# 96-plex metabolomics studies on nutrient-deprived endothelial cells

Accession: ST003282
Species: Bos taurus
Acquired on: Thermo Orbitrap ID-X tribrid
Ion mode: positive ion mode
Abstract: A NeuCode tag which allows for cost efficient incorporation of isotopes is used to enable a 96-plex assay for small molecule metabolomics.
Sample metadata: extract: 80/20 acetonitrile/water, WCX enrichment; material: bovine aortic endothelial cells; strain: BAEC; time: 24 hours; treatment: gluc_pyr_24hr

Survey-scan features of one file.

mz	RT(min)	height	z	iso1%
292.378	18.13	1.8e7	1	8
295.414	18.16	1.4e6	-	-
294.405	18.19	2.7e6	-	-
295.412	18.21	1.2e7	-	-
247.236	18.21	4.4e6	-	-
292.402	18.24	3.7e6	-	-
293.399	18.24	2.1e6	-	-
292.401	18.24	1.9e6	-	-
293.410	18.26	3.1e6	-	-
295.416	18.26	2.0e6	-	-
296.416	18.26	1.9e6	1	3
294.415	18.29	4.8e6	-	-
292.404	18.29	4.8e6	-	-
294.405	18.29	4.2e6	-	-
294.417	18.29	1.9e6	-	-
294.420	18.29	1.4e6	-	-
296.414	18.32	2.1e6	1	5
293.401	18.32	1.8e6	-	-
294.407	18.39	2.2e6	-	-
295.275	18.63	1.2e6	1	16
253.214	18.63	1.2e6	-	-
295.278	18.68	1.5e6	-	-
253.220	18.68	2.8e6	1	24
253.215	18.69	2.3e6	1	17
255.227	18.71	2.3e6	1	18
254.313	18.77	1.2e6	-	-
254.304	18.79	4.2e6	-	-
252.292	18.79	2.5e6	1	12
252.298	18.79	2.3e6	-	-
257.323	18.79	1.4e6	-	-
297.325	18.84	2.1e7	1	3
294.306	18.84	2.1e7	1	13
298.328	18.84	3.1e6	1	6
292.300	18.84	1.7e6	-	-
293.300	18.84	1.5e6	-	-
293.303	18.84	1.1e6	-	-
299.206	18.86	1.4e6	-	-
295.310	18.89	3.0e6	-	-
248.267	18.92	2.7e6	1	11
249.270	18.92	1.5e6	1	11
